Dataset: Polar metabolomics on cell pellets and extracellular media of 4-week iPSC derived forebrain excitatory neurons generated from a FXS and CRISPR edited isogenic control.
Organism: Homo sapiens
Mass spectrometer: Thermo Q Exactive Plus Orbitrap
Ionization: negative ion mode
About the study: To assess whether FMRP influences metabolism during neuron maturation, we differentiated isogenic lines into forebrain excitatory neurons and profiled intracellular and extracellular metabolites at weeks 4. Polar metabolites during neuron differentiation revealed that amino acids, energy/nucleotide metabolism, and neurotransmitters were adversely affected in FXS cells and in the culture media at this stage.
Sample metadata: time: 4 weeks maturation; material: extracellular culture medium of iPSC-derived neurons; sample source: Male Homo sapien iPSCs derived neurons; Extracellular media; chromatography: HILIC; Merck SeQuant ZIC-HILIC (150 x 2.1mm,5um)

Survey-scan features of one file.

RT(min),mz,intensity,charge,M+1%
8.76,141.020,6.9e4,-,-
8.76,262.095,6.8e4,-,-
8.76,209.068,6.8e4,-,-
8.76,242.068,6.7e4,-,-
8.76,343.125,6.7e4,-,-
8.76,192.089,6.6e4,-,-
8.76,296.127,6.5e4,-,-
8.76,100.998,6.4e4,-,-
8.76,207.052,6.3e4,-,-
8.76,226.084,6.2e4,-,-
8.76,119.048,5.8e4,-,-
8.76,276.101,5.7e4,1,11
8.76,299.127,5.6e4,-,-
8.76,308.127,5.6e4,-,-
8.76,216.052,5.5e4,-,-
8.76,163.070,5.4e4,-,-
8.76,225.078,5.3e4,-,-
8.76,223.083,5.2e4,-,-
8.76,256.095,5.2e4,-,-
8.77,231.089,9.7e4,-,-
8.77,240.100,6.7e4,-,-
8.77,244.120,5.7e4,-,-
8.77,233.104,5.3e4,-,-
8.79,76.003,1.9e5,-,-
8.79,179.093,8.1e4,-,-
8.79,352.997,6.9e4,-,-
8.79,354.994,6.1e4,-,-
8.81,116.927,8.0e4,-,-
8.81,198.954,7.1e4,-,-
8.81,258.921,6.3e4,-,-
8.81,97.028,5.2e4,-,-
8.81,234.035,5.2e4,-,-
8.84,173.957,2.4e5,-,-
8.84,194.905,6.9e4,-,-
8.84,77.968,6.5e4,-,-
8.84,185.111,5.9e4,-,-
8.84,145.086,5.3e4,-,-
8.86,208.934,8.9e4,-,-
8.86,155.946,8.9e4,-,-
8.86,194.939,8.8e4,-,-
8.86,190.017,6.4e4,-,-
8.88,194.038,7.3e4,-,-
8.88,178.933,6.0e4,-,-
8.91,232.925,3.1e5,-,-
8.91,216.036,1.3e5,-,-
8.91,156.942,1.1e5,-,-
8.91,71.012,7.4e4,-,-
8.91,206.046,5.4e4,-,-
8.93,174.954,1.6e5,-,-
8.93,244.906,5.8e4,-,-
8.93,185.118,5.8e4,-,-
8.93,139.975,5.5e4,-,-
8.96,294.084,3.1e5,1,15
8.96,140.965,1.2e5,-,-
8.96,296.087,1.1e5,-,-
8.96,188.939,7.4e4,-,-
8.98,104.024,2.5e5,-,-
8.98,257.116,1.5e5,-,-
8.98,238.109,8.0e4,-,-
8.98,247.095,7.5e4,-,-
8.98,90.026,7.4e4,-,-
8.98,83.032,7.3e4,-,-
8.98,235.083,6.7e4,-,-
8.98,282.009,6.4e4,-,-
8.98,243.049,6.4e4,-,-
8.98,127.075,6.0e4,-,-
8.98,204.913,5.7e4,-,-
8.98,274.105,2.5e5,-,-
8.98,234.100,1.0e5,-,-
9.00,94.003,3.7e5,-,-
9.00,151.050,3.3e5,-,-
9.00,165.077,3.0e5,-,-
9.00,98.035,2.5e5,-,-
9.00,232.084,2.2e5,-,-
9.00,226.073,2.1e5,-,-
9.00,246.100,1.6e5,-,-
9.00,144.019,1.5e5,-,-
9.00,264.101,1.3e5,-,-
9.00,84.027,1.3e5,-,-
9.00,231.100,1.2e5,-,-
9.00,131.060,9.4e4,-,-
9.00,119.035,9.4e4,-,-
9.00,168.077,9.4e4,-,-
9.00,163.069,9.2e4,-,-
9.00,179.093,7.6e4,-,-
9.00,156.041,7.4e4,-,-
9.00,192.052,7.0e4,-,-
9.00,271.132,6.5e4,-,-
9.00,243.089,6.3e4,-,-
9.00,261.111,6.1e4,-,-
9.00,292.892,5.7e4,-,-
9.00,238.093,5.4e4,-,-
9.01,246.930,8.0e4,-,-
9.03,180.077,2.0e5,-,-
9.03,74.992,1.9e5,-,-
9.03,296.038,1.8e5,1,4
9.03,230.068,1.7e5,-,-
9.03,149.082,1.5e5,-,-
9.03,164.057,1.3e5,-,-
9.03,106.036,1.3e5,-,-
9.03,197.058,1.2e5,-,-
9.03,134.054,1.1e5,-,-
9.03,138.019,9.3e4,-,-
9.03,256.084,9.1e4,-,-
9.03,127.014,8.9e4,-,-
9.03,176.093,8.5e4,-,-
9.03,253.121,8.5e4,-,-
9.03,93.027,8.4e4,-,-
9.03,148.087,7.8e4,-,-
9.03,223.083,5.5e4,-,-
9.03,224.069,5.2e4,-,-
9.03,228.932,1.5e5,-,-
9.05,162.959,3.7e5,-,-
9.05,180.957,1.7e5,-,-
9.05,124.059,7.5e4,-,-
9.05,318.020,7.4e4,-,-
9.08,122.966,1.4e5,-,-
9.08,158.126,9.6e4,-,-
9.10,134.046,3.4e5,-,-
9.10,126.019,1.3e5,-,-
9.10,271.095,1.2e5,-,-
9.10,80.010,8.5e4,-,-
9.10,296.127,8.2e4,-,-
9.10,73.016,7.7e4,-,-
9.10,248.115,7.1e4,-,-
9.10,243.064,6.7e4,-,-
9.10,270.100,6.5e4,-,-
9.12,94.029,3.4e5,-,-
9.12,200.057,3.4e5,-,-
9.12,140.046,3.2e5,-,-
9.12,96.008,3.1e5,-,-
9.12,162.078,3.1e5,-,-
9.12,76.003,3.0e5,-,-
9.12,137.046,2.8e5,-,-
9.12,115.014,2.5e5,-,-
9.12,79.029,1.7e5,-,-
9.12,219.088,1.7e5,-,-
9.12,123.030,1.7e5,-,-
9.12,100.984,1.5e5,-,-
9.12,155.045,1.5e5,-,-
9.12,141.030,1.4e5,-,-
9.12,84.019,1.4e5,-,-
9.12,160.070,1.4e5,-,-
9.12,139.014,1.2e5,-,-
9.12,167.057,1.2e5,-,-
9.12,135.038,1.2e5,-,-
9.12,129.030,1.1e5,-,-
9.12,194.057,1.0e5,-,-
9.12,217.084,1.0e5,-,-
9.12,195.051,8.7e4,-,-
9.12,208.062,8.6e4,-,-
9.12,154.025,8.3e4,-,-
9.12,204.052,8.3e4,-,-
9.12,188.065,7.9e4,-,-
9.12,93.019,7.8e4,-,-
9.12,236.094,7.1e4,1,16
9.12,192.041,7.0e4,-,-
9.12,206.046,5.7e4,-,-
9.12,220.147,5.7e4,-,-
9.13,267.100,1.5e5,-,-
9.13,278.116,9.1e4,-,-
9.15,156.056,3.9e5,-,-
9.15,119.060,3.8e5,-,-
9.15,117.020,3.7e5,-,-
9.15,178.061,3.5e5,-,-
9.15,193.072,3.4e5,-,-
9.15,164.082,3.4e5,-,-
9.15,191.093,3.1e5,-,-
9.15,142.040,2.9e5,-,-
9.15,243.100,2.6e5,-,-
9.15,229.084,2.5e5,-,-
9.15,199.073,2.4e5,-,-
9.15,182.047,2.4e5,-,-
9.15,240.089,2.3e5,-,-
9.15,239.105,2.2e5,-,-
9.15,242.105,2.0e5,-,-
9.15,218.104,1.9e5,-,-
9.15,282.111,1.7e5,-,-
9.15,207.088,1.7e5,-,-
9.15,224.094,1.7e5,-,-
9.15,253.085,1.7e5,-,-
9.15,94.040,1.7e5,-,-
9.15,153.030,1.6e5,-,-
9.15,227.105,1.6e5,-,-
9.15,197.083,1.6e5,-,-
9.15,251.105,1.6e5,-,-
9.15,182.056,1.3e5,-,-
9.15,214.109,1.3e5,-,-
9.15,188.082,1.3e5,-,-
9.15,119.035,1.2e5,-,-
9.15,215.057,1.2e5,-,-
9.15,180.041,1.1e5,-,-
9.15,294.111,1.1e5,-,-
9.15,195.067,1.1e5,-,-
9.15,141.020,1.0e5,-,-
9.15,199.098,9.9e4,-,-
9.15,156.031,9.4e4,-,-
9.15,167.045,9.4e4,-,-
9.15,306.111,8.8e4,-,-
9.15,229.073,8.5e4,-,-
9.15,238.073,8.5e4,-,-
9.15,174.030,8.5e4,-,-
9.15,265.121,8.3e4,-,-
9.15,256.095,8.0e4,-,-
9.15,119.048,7.7e4,-,-
9.15,224.058,7.3e4,-,-
9.15,219.052,7.2e4,-,-
9.15,201.041,7.2e4,-,-
9.15,204.078,7.0e4,-,-
9.15,260.079,6.9e4,-,-
9.15,102.018,6.5e4,-,-
9.15,247.084,6.5e4,-,-
9.15,233.104,6.4e4,-,-
9.15,254.069,6.0e4,-,-
9.15,324.122,5.9e4,-,-
9.15,222.099,5.6e4,-,-
9.15,310.143,5.6e4,-,-
9.15,246.063,5.3e4,-,-
9.17,200.094,3.9e5,-,-
9.17,147.055,2.3e5,-,-
9.17,153.066,1.7e5,-,-
9.17,137.071,1.6e5,-,-
9.17,187.081,1.5e5,-,-
9.17,206.068,1.3e5,-,-
9.17,281.116,1.1e5,-,-
9.17,273.111,1.1e5,-,-
9.17,260.116,8.2e4,-,-
9.17,227.094,7.6e4,-,-
9.17,217.109,7.6e4,-,-
9.17,280.132,7.3e4,-,-
9.17,245.116,6.9e4,-,-
9.17,299.127,6.9e4,-,-
9.17,256.121,6.3e4,-,-
9.17,223.083,5.7e4,-,-
9.17,262.085,5.4e4,-,-
9.20,370.087,1.5e5,1,9
9.20,321.094,9.6e4,-,-
9.20,148.070,7.4e4,-,-
9.20,192.089,6.1e4,-,-
9.20,160.087,5.7e4,-,-
9.22,444.978,5.3e4,-,-
9.22,406.043,5.2e4,-,-
9.23,406.903,6.1e4,-,-
9.25,190.017,1.4e5,-,-
9.25,392.998,8.3e4,-,-
9.25,185.111,7.3e4,-,-
9.27,85.028,3.9e5,-,-
9.27,117.020,3.4e5,-,-
9.27,193.025,2.7e5,-,-
9.27,239.016,2.5e5,-,-
9.27,100.003,1.6e5,-,-
9.27,96.044,1.4e5,-,-
9.27,176.065,1.2e5,-,-
9.27,207.052,1.1e5,-,-
9.27,190.081,9.7e4,-,-
9.27,221.068,9.6e4,-,-
9.27,76.987,9.3e4,-,-
9.27,73.016,9.0e4,-,-
9.27,455.042,7.6e4,1,10
9.27,233.078,7.1e4,-,-
9.27,220.968,6.5e4,-,-
9.27,247.031,5.7e4,-,-
9.27,236.079,5.4e4,-,-
9.29,278.013,1.4e5,-,-
9.29,138.019,7.1e4,-,-
9.29,349.039,6.0e4,-,-
9.37,174.078,3.8e5,-,-
9.37,135.067,3.5e5,-,-
9.37,199.062,3.2e5,-,-
9.37,188.094,3.1e5,-,-
9.37,230.105,3.1e5,-,-
9.37,71.012,3.1e5,-,-
9.37,135.019,2.8e5,-,-
9.37,151.062,2.8e5,-,-
9.37,162.030,2.8e5,-,-
9.37,255.100,2.8e5,-,-
9.37,176.057,2.7e5,-,-
9.37,203.057,2.5e5,-,-
9.37,241.084,2.5e5,-,-
9.37,217.073,2.3e5,-,-
9.37,149.054,2.2e5,-,-
9.37,213.078,2.2e5,-,-
9.37,117.045,2.1e5,-,-
9.37,125.071,1.8e5,-,-
9.37,126.030,1.8e5,-,-
9.37,108.032,1.7e5,-,-
9.37,252.100,1.6e5,-,-
9.37,259.095,1.6e5,-,-
9.37,137.054,1.5e5,-,-
9.37,178.073,1.5e5,-,-
9.37,126.019,1.5e5,-,-
9.37,149.071,1.4e5,-,-
9.37,99.008,1.4e5,-,-
9.37,119.043,1.3e5,-,-
9.37,170.072,1.3e5,-,-
9.37,181.051,1.3e5,-,-
9.37,192.089,1.3e5,-,-
9.37,266.116,1.2e5,-,-
9.37,181.072,1.2e5,-,-
9.37,188.046,1.2e5,-,-
9.37,222.078,1.2e5,-,-
9.37,174.030,1.2e5,-,-
9.37,268.096,1.2e5,-,-
9.37,141.020,1.2e5,-,-
9.37,249.090,1.1e5,-,-
9.37,121.003,1.1e5,-,-
9.37,139.014,1.1e5,-,-
9.37,85.039,1.0e5,-,-
9.37,122.054,1.0e5,-,-
9.37,154.086,9.9e4,-,-
9.37,176.093,9.7e4,-,-
9.37,111.008,9.7e4,-,-
9.37,270.111,9.4e4,-,-
9.37,226.085,9.4e4,-,-
9.37,163.069,9.3e4,-,-
9.37,217.109,8.9e4,-,-
9.37,136.039,8.5e4,-,-
9.37,285.111,8.5e4,-,-
9.37,297.111,8.4e4,-,-
9.37,284.127,8.2e4,-,-
9.37,223.083,8.0e4,-,-
9.37,283.095,7.6e4,-,-
9.37,179.093,7.4e4,-,-
9.37,276.100,7.3e4,-,-
9.37,272.116,7.3e4,-,-
9.37,300.122,7.3e4,-,-
9.37,290.116,7.2e4,-,-
9.37,254.116,6.7e4,-,-
9.37,572.062,6.4e4,-,-
9.37,312.122,6.3e4,-,-
9.37,244.103,5.9e4,-,-
9.37,232.120,5.8e4,-,-
9.37,619.069,1.1e5,-,-
9.37,605.091,1.0e5,1,22
9.37,265.085,6.1e4,-,-
9.39,155.035,3.6e5,-,-
9.39,158.035,3.1e5,-,-
9.39,169.051,3.0e5,-,-
9.39,191.019,2.6e5,-,-
9.39,73.028,2.5e5,-,-
9.39,170.046,2.0e5,-,-
9.39,244.084,1.7e5,-,-
9.39,95.013,1.7e5,-,-
9.39,187.073,1.6e5,-,-
9.39,226.110,1.4e5,-,-
9.39,215.057,1.2e5,-,-
9.39,140.011,1.2e5,-,-
9.39,129.045,1.2e5,-,-
9.39,107.060,1.1e5,-,-
9.39,208.062,1.1e5,-,-
9.39,239.069,9.9e4,-,-
9.39,235.074,9.7e4,-,-
9.39,252.089,9.7e4,-,-
9.39,123.066,9.5e4,-,-
9.39,245.079,9.5e4,-,-
9.39,160.087,9.3e4,-,-
9.39,280.096,9.1e4,-,-
9.39,216.052,9.0e4,-,-
9.39,199.098,8.9e4,-,-
9.39,279.100,8.3e4,-,-
9.39,250.085,8.1e4,-,-
9.39,194.056,7.8e4,-,-
9.39,298.106,6.8e4,-,-
9.39,225.078,6.4e4,-,-
9.39,262.095,6.2e4,-,-
9.39,627.091,5.3e4,-,-
9.39,268.121,5.2e4,-,-
9.41,425.035,3.4e5,-,-
9.41,296.013,2.0e5,-,-
9.41,129.018,1.4e5,-,-
9.41,103.998,8.0e4,-,-
9.41,519.228,6.2e4,-,-
9.42,413.075,5.6e4,-,-
9.44,71.013,3.2e5,-,-
9.44,841.111,2.9e5,-,-
9.44,373.991,1.9e5,-,-
9.44,108.044,1.7e5,-,-
9.44,626.090,1.5e5,-,-
9.44,356.037,1.1e5,-,-
9.44,213.186,9.2e4,-,-
9.44,429.035,8.9e4,-,-
9.44,156.066,7.6e4,-,-
9.44,404.124,6.9e4,-,-
9.44,411.036,6.2e4,-,-
9.44,268.084,6.1e4,-,-
9.44,219.032,6.1e4,-,-
9.44,258.111,5.7e4,-,-
9.44,272.080,5.2e4,-,-
9.46,157.013,3.8e5,-,-
9.46,193.017,1.3e5,-,-
9.46,193.054,1.1e5,-,-
9.46,192.948,1.0e5,-,-
9.46,819.117,7.0e4,-,-
9.46,158.126,6.7e4,-,-
9.46,426.038,6.7e4,-,-
9.49,641.060,1.3e5,1,20
9.49,452.964,1.1e5,-,-
9.49,176.027,9.8e4,-,-
9.51,193.026,3.3e5,-,-
9.51,193.028,3.2e5,-,-
